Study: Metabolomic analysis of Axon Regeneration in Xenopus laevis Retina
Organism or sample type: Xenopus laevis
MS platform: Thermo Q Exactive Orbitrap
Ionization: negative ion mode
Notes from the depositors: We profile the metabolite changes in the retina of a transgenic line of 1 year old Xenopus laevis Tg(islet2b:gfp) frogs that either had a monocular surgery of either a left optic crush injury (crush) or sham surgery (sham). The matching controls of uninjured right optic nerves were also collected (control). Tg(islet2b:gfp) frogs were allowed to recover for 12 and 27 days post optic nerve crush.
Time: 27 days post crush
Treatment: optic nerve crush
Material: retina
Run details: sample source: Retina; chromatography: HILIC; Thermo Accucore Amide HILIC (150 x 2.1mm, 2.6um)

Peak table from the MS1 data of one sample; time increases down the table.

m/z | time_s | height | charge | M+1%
158.846 | 156 | 3.0e4 | - | -
180.899 | 156 | 2.7e4 | - | -
105.018 | 156 | 2.5e4 | - | -
92.927 | 156 | 2.4e4 | - | -
264.136 | 156 | 2.4e4 | - | -
166.833 | 156 | 2.4e4 | - | -
129.975 | 156 | 1.9e4 | - | -
189.931 | 156 | 1.9e4 | - | -
170.870 | 156 | 1.8e4 | - | -
309.959 | 156 | 1.8e4 | - | -
140.912 | 156 | 1.8e4 | - | -
104.953 | 156 | 1.8e4 | - | -
321.103 | 156 | 1.7e4 | - | -
176.817 | 156 | 1.6e4 | - | -
368.084 | 156 | 1.5e4 | - | -
224.077 | 156 | 1.5e4 | - | -
287.079 | 156 | 1.5e4 | - | -
117.018 | 156 | 1.5e4 | - | -
119.946 | 156 | 1.5e4 | - | -
161.842 | 156 | 1.5e4 | - | -
135.075 | 156 | 1.4e4 | - | -
158.072 | 156 | 1.4e4 | - | -
131.035 | 156 | 1.3e4 | - | -
142.909 | 156 | 1.3e4 | - | -
94.924 | 156 | 1.3e4 | - | -
316.948 | 156 | 1.3e4 | - | -
137.024 | 156 | 1.3e4 | - | -
116.927 | 156 | 1.3e4 | - | -
238.093 | 156 | 1.3e4 | - | -
118.930 | 156 | 1.2e4 | - | -
226.801 | 156 | 1.2e4 | - | -
150.941 | 156 | 1.1e4 | - | -
163.839 | 156 | 1.1e4 | - | -
387.078 | 156 | 1.1e4 | - | -
373.215 | 156 | 1.1e4 | - | -
144.923 | 156 | 1.1e4 | - | -
117.020 | 156 | 1.0e4 | - | -
182.896 | 156 | 1.0e4 | - | -
144.977 | 156 | 1.0e4 | - | -
196.947 | 156 | 1.0e4 | - | -
308.172 | 156 | 9.9e3 | - | -
138.019 | 156 | 9.8e3 | - | -
293.176 | 156 | 9.7e3 | - | -
258.819 | 156 | 9.1e3 | - | -
82.971 | 157 | 2.1e5 | - | -
84.008 | 157 | 9.7e3 | - | -
91.026 | 158 | 9.0e3 | - | -
172.092 | 159 | 4.7e4 | - | -
594.323 | 159 | 3.0e4 | - | -
433.236 | 159 | 2.6e4 | - | -
498.280 | 159 | 1.9e4 | 1 | 37
197.812 | 159 | 1.6e4 | - | -
387.231 | 159 | 1.1e4 | - | -
144.056 | 159 | 8.8e3 | - | -
391.189 | 160 | 2.5e5 | - | -
172.091 | 160 | 1.2e5 | 1 | 20
164.835 | 160 | 1.1e5 | - | -
196.811 | 160 | 5.6e4 | 1 | 13
137.008 | 160 | 3.2e4 | - | -
172.064 | 160 | 2.2e4 | - | -
172.095 | 160 | 2.1e4 | - | -
419.221 | 160 | 1.9e4 | - | -
197.803 | 160 | 1.8e4 | - | -
484.264 | 160 | 1.6e4 | - | -
167.931 | 160 | 1.5e4 | - | -
405.205 | 160 | 1.4e4 | - | -
218.099 | 160 | 1.4e4 | - | -
261.144 | 160 | 1.3e4 | - | -
115.003 | 160 | 1.2e4 | - | -
195.815 | 160 | 9.3e3 | - | -
132.869 | 160 | 9.0e3 | - | -
157.059 | 160 | 8.8e3 | - | -
92.006 | 162 | 7.8e4 | - | -
162.982 | 163 | 7.5e4 | - | -
138.859 | 163 | 3.0e4 | - | -
197.803 | 163 | 1.6e4 | - | -
156.056 | 165 | 3.1e4 | - | -
172.083 | 167 | 1.1e5 | - | -
135.970 | 167 | 3.7e4 | - | -
188.897 | 167 | 1.3e4 | - | -
405.205 | 167 | 1.2e4 | - | -
166.915 | 167 | 1.0e4 | - | -
222.811 | 167 | 1.0e4 | - | -
158.990 | 168 | 2.3e5 | - | -
162.838 | 168 | 1.3e5 | - | -
112.982 | 168 | 1.8e4 | - | -
102.956 | 170 | 2.2e4 | - | -
105.018 | 171 | 3.7e4 | - | -
153.991 | 171 | 2.5e4 | - | -
441.681 | 171 | 2.5e4 | - | -
220.814 | 171 | 2.2e4 | - | -
439.685 | 171 | 2.0e4 | - | -
163.839 | 171 | 1.9e4 | - | -
443.679 | 171 | 1.5e4 | - | -
219.855 | 171 | 1.2e4 | - | -
118.930 | 171 | 1.0e4 | - | -
164.899 | 171 | 9.8e3 | - | -
437.687 | 171 | 9.6e3 | - | -
243.755 | 171 | 9.0e3 | - | -
239.760 | 171 | 9.0e3 | - | -
193.815 | 172 | 1.6e5 | - | -
381.161 | 172 | 1.2e5 | 1 | 19
186.001 | 172 | 1.1e5 | - | -
260.141 | 172 | 7.2e4 | - | -
198.808 | 172 | 6.7e4 | - | -
232.109 | 172 | 6.6e4 | - | -
178.880 | 172 | 6.0e4 | - | -
158.846 | 172 | 4.6e4 | - | -
392.193 | 172 | 4.0e4 | - | -
200.805 | 172 | 3.8e4 | - | -
298.097 | 172 | 3.2e4 | - | -
284.081 | 172 | 2.4e4 | - | -
265.148 | 172 | 2.4e4 | - | -
161.842 | 172 | 2.3e4 | - | -
218.817 | 172 | 2.2e4 | - | -
118.004 | 172 | 2.2e4 | - | -
185.865 | 172 | 2.1e4 | - | -
277.131 | 172 | 2.1e4 | - | -
314.113 | 172 | 2.0e4 | - | -
270.065 | 172 | 2.0e4 | - | -
231.932 | 172 | 1.8e4 | - | -
148.906 | 172 | 1.5e4 | - | -
224.827 | 172 | 1.4e4 | - | -
438.244 | 172 | 1.4e4 | - | -
216.877 | 172 | 1.4e4 | - | -
145.941 | 172 | 1.2e4 | - | -
236.081 | 172 | 1.2e4 | - | -
257.047 | 172 | 1.1e4 | - | -
273.828 | 172 | 1.1e4 | - | -
215.868 | 172 | 1.1e4 | - | -
135.075 | 172 | 1.1e4 | - | -
247.128 | 172 | 1.0e4 | - | -
512.296 | 172 | 9.6e3 | - | -
275.824 | 172 | 9.4e3 | - | -
178.904 | 172 | 9.4e3 | - | -
308.171 | 172 | 8.8e3 | - | -
164.835 | 173 | 2.5e5 | - | -
173.085 | 173 | 2.2e5 | 1 | 13
125.898 | 173 | 2.0e5 | 1 | 3
165.001 | 173 | 1.9e5 | - | -
180.899 | 173 | 1.8e5 | - | -
159.869 | 173 | 1.4e5 | - | -
345.184 | 173 | 1.3e5 | 1 | 16
305.964 | 173 | 1.3e5 | 1 | 12
142.896 | 173 | 1.3e5 | - | -
205.839 | 173 | 1.2e5 | - | -
207.836 | 173 | 1.2e5 | - | -
148.007 | 173 | 1.2e5 | - | -
146.938 | 173 | 1.1e5 | - | -
312.732 | 173 | 1.1e5 | - | -
170.870 | 173 | 1.0e5 | - | -
189.931 | 173 | 9.8e4 | - | -
139.001 | 173 | 8.7e4 | - | -
180.973 | 173 | 8.2e4 | - | -
314.729 | 173 | 8.0e4 | - | -
128.959 | 173 | 7.9e4 | - | -
246.805 | 173 | 7.9e4 | - | -
244.807 | 173 | 7.5e4 | - | -
235.926 | 173 | 7.3e4 | - | -
310.734 | 173 | 7.0e4 | - | -
176.817 | 173 | 7.0e4 | - | -
178.815 | 173 | 6.8e4 | - | -
135.970 | 173 | 6.4e4 | - | -
118.014 | 173 | 6.4e4 | - | -
172.867 | 173 | 6.3e4 | - | -
386.075 | 173 | 5.9e4 | 1 | 19
182.896 | 173 | 5.9e4 | - | -
209.834 | 173 | 4.6e4 | - | -
212.834 | 173 | 4.6e4 | - | -
248.961 | 173 | 4.5e4 | - | -
309.959 | 173 | 4.4e4 | - | -
214.880 | 173 | 4.4e4 | - | -
194.988 | 173 | 4.2e4 | - | -
164.004 | 173 | 4.0e4 | - | -
206.013 | 173 | 3.9e4 | - | -
191.855 | 173 | 3.8e4 | - | -
336.078 | 173 | 3.7e4 | 1 | 13
222.080 | 173 | 3.6e4 | - | -
328.128 | 173 | 3.6e4 | - | -
144.894 | 173 | 3.6e4 | - | -
214.833 | 173 | 3.6e4 | - | -
316.727 | 173 | 3.5e4 | - | -
250.112 | 173 | 3.5e4 | - | -
144.893 | 173 | 3.5e4 | - | -
336.859 | 173 | 3.4e4 | - | -
321.103 | 173 | 3.2e4 | - | -
188.933 | 173 | 3.2e4 | - | -
105.959 | 173 | 3.2e4 | - | -
129.975 | 173 | 3.2e4 | - | -
98.906 | 173 | 3.2e4 | - | -
204.944 | 173 | 3.1e4 | - | -
179.902 | 173 | 3.1e4 | - | -
146.908 | 173 | 2.8e4 | - | -
126.880 | 173 | 2.8e4 | - | -
325.185 | 173 | 2.7e4 | 1 | 22
249.100 | 173 | 2.5e4 | - | -
138.005 | 173 | 2.4e4 | - | -
232.764 | 173 | 2.4e4 | - | -
157.967 | 173 | 2.4e4 | - | -
166.833 | 173 | 2.4e4 | - | -
300.097 | 173 | 2.3e4 | - | -
311.169 | 173 | 2.3e4 | - | -
258.916 | 173 | 2.2e4 | - | -
128.877 | 173 | 2.1e4 | - | -
296.998 | 173 | 2.1e4 | - | -
326.831 | 173 | 2.1e4 | - | -
222.830 | 173 | 2.0e4 | - | -
230.766 | 173 | 2.0e4 | - | -
234.761 | 173 | 2.0e4 | - | -
231.829 | 173 | 2.0e4 | - | -
110.999 | 173 | 1.9e4 | - | -
107.985 | 173 | 1.9e4 | - | -
267.748 | 173 | 1.9e4 | - | -
197.889 | 173 | 1.9e4 | - | -
182.988 | 173 | 1.9e4 | - | -
248.803 | 173 | 1.8e4 | - | -
287.152 | 173 | 1.8e4 | - | -
121.912 | 173 | 1.8e4 | - | -
165.902 | 173 | 1.7e4 | - | -
121.003 | 173 | 1.7e4 | - | -
152.925 | 173 | 1.7e4 | - | -
384.936 | 173 | 1.6e4 | - | -
316.948 | 173 | 1.6e4 | - | -
269.746 | 173 | 1.6e4 | - | -
265.750 | 173 | 1.6e4 | - | -
263.115 | 173 | 1.5e4 | - | -
249.942 | 173 | 1.5e4 | - | -
191.929 | 173 | 1.5e4 | - | -
157.862 | 173 | 1.5e4 | - | -
108.935 | 173 | 1.4e4 | - | -
225.897 | 173 | 1.4e4 | - | -
179.840 | 173 | 1.4e4 | - | -
209.061 | 173 | 1.3e4 | - | -
264.935 | 173 | 1.3e4 | - | -
233.827 | 173 | 1.3e4 | - | -
171.870 | 173 | 1.3e4 | - | -
141.867 | 173 | 1.3e4 | - | -
318.088 | 173 | 1.2e4 | - | -
287.078 | 173 | 1.2e4 | - | -
210.884 | 173 | 1.2e4 | - | -
241.758 | 173 | 1.1e4 | - | -
161.849 | 173 | 1.1e4 | - | -
352.073 | 173 | 1.1e4 | - | -
300.032 | 173 | 1.1e4 | - | -
368.084 | 173 | 1.1e4 | - | -
216.830 | 173 | 1.1e4 | - | -
269.987 | 173 | 1.0e4 | - | -
423.208 | 173 | 1.0e4 | - | -
169.874 | 173 | 1.0e4 | - | -
208.827 | 173 | 1.0e4 | - | -
238.932 | 173 | 9.9e3 | - | -
297.153 | 173 | 9.8e3 | - | -
316.802 | 173 | 9.2e3 | - | -
194.924 | 173 | 9.1e3 | - | -
177.844 | 173 | 9.1e3 | - | -
124.954 | 173 | 8.8e3 | - | -
158.990 | 174 | 2.5e5 | - | -
162.982 | 174 | 1.2e5 | - | -
177.865 | 174 | 2.4e4 | - | -
139.896 | 174 | 1.8e4 | - | -
179.862 | 174 | 1.2e4 | - | -
196.947 | 174 | 9.0e3 | - | -
107.993 | 175 | 4.6e4 | - | -
212.979 | 182 | 2.3e5 | - | -
90.993 | 182 | 9.5e3 | - | -
173.084 | 183 | 1.1e5 | - | -
164.004 | 183 | 3.5e4 | - | -
107.993 | 183 | 3.1e4 | - | -
231.829 | 183 | 1.2e4 | - | -
265.750 | 183 | 9.9e3 | - | -
139.001 | 184 | 1.5e5 | - | -
178.815 | 184 | 1.4e5 | - | -
125.899 | 184 | 1.4e5 | 1 | 6
135.970 | 184 | 1.1e5 | - | -
209.834 | 184 | 1.0e5 | - | -
142.896 | 184 | 9.9e4 | - | -
227.794 | 184 | 9.1e4 | 1 | 16
176.817 | 184 | 7.9e4 | - | -
125.898 | 184 | 7.7e4 | 1 | 11
206.013 | 184 | 6.5e4 | - | -
309.959 | 184 | 6.4e4 | - | -
249.942 | 184 | 6.2e4 | - | -
68.994 | 184 | 5.1e4 | - | -
228.994 | 184 | 4.8e4 | - | -
225.897 | 184 | 4.3e4 | - | -
105.959 | 184 | 3.4e4 | - | -
144.894 | 184 | 3.1e4 | - | -
138.005 | 184 | 2.9e4 | - | -
215.868 | 184 | 2.9e4 | - | -
217.866 | 184 | 2.5e4 | - | -
144.893 | 184 | 2.5e4 | - | -
249.100 | 184 | 2.1e4 | - | -
114.989 | 184 | 2.0e4 | - | -
422.231 | 184 | 1.9e4 | - | -
145.941 | 184 | 1.9e4 | - | -
241.758 | 184 | 1.7e4 | - | -
352.073 | 184 | 1.7e4 | - | -
318.088 | 184 | 1.6e4 | - | -
230.766 | 184 | 1.5e4 | - | -
121.912 | 184 | 1.5e4 | - | -
174.864 | 184 | 1.5e4 | - | -
232.764 | 184 | 1.4e4 | - | -
152.925 | 184 | 1.4e4 | - | -
100.904 | 184 | 1.3e4 | - | -
181.837 | 184 | 1.1e4 | - | -
87.714 | 184 | 1.1e4 | - | -
194.915 | 184 | 1.1e4 | - | -
484.264 | 184 | 1.0e4 | - | -
108.935 | 184 | 9.8e3 | - | -
234.762 | 184 | 9.3e3 | - | -
146.938 | 185 | 2.5e5 | - | -
148.007 | 185 | 2.1e5 | - | -
305.964 | 185 | 2.1e5 | 1 | 9
159.869 | 185 | 2.1e5 | - | -
170.870 | 185 | 2.0e5 | - | -
391.190 | 185 | 1.9e5 | 1 | 25
345.184 | 185 | 1.8e5 | 1 | 19
381.161 | 185 | 1.6e5 | 1 | 26
172.867 | 185 | 1.3e5 | - | -
158.846 | 185 | 1.2e5 | - | -
189.931 | 185 | 1.2e5 | - | -
128.959 | 185 | 1.1e5 | - | -
232.109 | 185 | 9.8e4 | 1 | 10
182.896 | 185 | 8.9e4 | - | -
246.125 | 185 | 8.9e4 | 1 | 14
257.820 | 185 | 8.6e4 | - | -
386.075 | 185 | 8.4e4 | 1 | 16
260.141 | 185 | 7.9e4 | - | -
178.880 | 185 | 7.9e4 | - | -
188.933 | 185 | 7.7e4 | - | -
214.880 | 185 | 7.3e4 | - | -
255.822 | 185 | 7.3e4 | - | -
328.128 | 185 | 6.3e4 | 1 | 16
191.855 | 185 | 6.3e4 | - | -
166.833 | 185 | 6.2e4 | - | -
204.944 | 185 | 6.1e4 | - | -
298.097 | 185 | 6.0e4 | - | -
336.078 | 185 | 5.8e4 | 1 | 13
270.066 | 185 | 5.6e4 | - | -
231.932 | 185 | 5.0e4 | - | -
321.103 | 185 | 4.9e4 | - | -
250.112 | 185 | 4.8e4 | - | -
418.082 | 185 | 4.6e4 | - | -
162.902 | 185 | 4.5e4 | 1 | 21
300.097 | 185 | 4.2e4 | - | -
185.865 | 185 | 4.0e4 | - | -
126.880 | 185 | 3.9e4 | - | -
118.004 | 185 | 3.8e4 | - | -
258.916 | 185 | 3.7e4 | - | -
336.860 | 185 | 3.7e4 | - | -
284.081 | 185 | 3.6e4 | - | -
231.071 | 185 | 3.5e4 | - | -
222.080 | 185 | 3.5e4 | - | -
264.136 | 185 | 3.4e4 | - | -
135.075 | 185 | 3.4e4 | - | -
236.096 | 185 | 3.4e4 | - | -
224.827 | 185 | 3.3e4 | - | -
314.113 | 185 | 3.3e4 | - | -
178.977 | 185 | 3.3e4 | - | -
222.830 | 185 | 3.2e4 | - | -
219.091 | 185 | 3.2e4 | - | -
182.988 | 185 | 3.1e4 | - | -
157.862 | 185 | 3.0e4 | - | -
219.855 | 185 | 2.9e4 | - | -
259.817 | 185 | 2.8e4 | - | -
121.003 | 185 | 2.8e4 | - | -
263.115 | 185 | 2.8e4 | - | -
248.961 | 185 | 2.7e4 | - | -
298.943 | 185 | 2.7e4 | - | -
110.999 | 185 | 2.7e4 | - | -
203.844 | 185 | 2.7e4 | - | -
220.814 | 185 | 2.6e4 | - | -
273.828 | 185 | 2.6e4 | - | -
218.817 | 185 | 2.5e4 | - | -
265.148 | 185 | 2.5e4 | - | -
277.131 | 185 | 2.4e4 | - | -
163.846 | 185 | 2.4e4 | - | -
141.867 | 185 | 2.4e4 | - | -
239.761 | 185 | 2.3e4 | - | -
179.902 | 185 | 2.3e4 | - | -
272.063 | 185 | 2.2e4 | - | -
433.237 | 185 | 2.1e4 | - | -
216.877 | 185 | 2.1e4 | - | -
248.887 | 185 | 2.1e4 | - | -
129.975 | 185 | 2.1e4 | - | -
194.924 | 185 | 2.0e4 | - | -
210.824 | 185 | 2.0e4 | - | -
293.090 | 185 | 2.0e4 | - | -
287.152 | 185 | 2.0e4 | - | -
300.032 | 185 | 2.0e4 | - | -
275.825 | 185 | 1.9e4 | - | -
178.904 | 185 | 1.9e4 | - | -
158.072 | 185 | 1.9e4 | - | -
161.849 | 185 | 1.8e4 | - | -
252.109 | 185 | 1.8e4 | - | -
368.084 | 185 | 1.8e4 | - | -
233.931 | 185 | 1.7e4 | - | -
89.023 | 185 | 1.7e4 | - | -
257.047 | 185 | 1.7e4 | - | -
209.061 | 185 | 1.7e4 | - | -
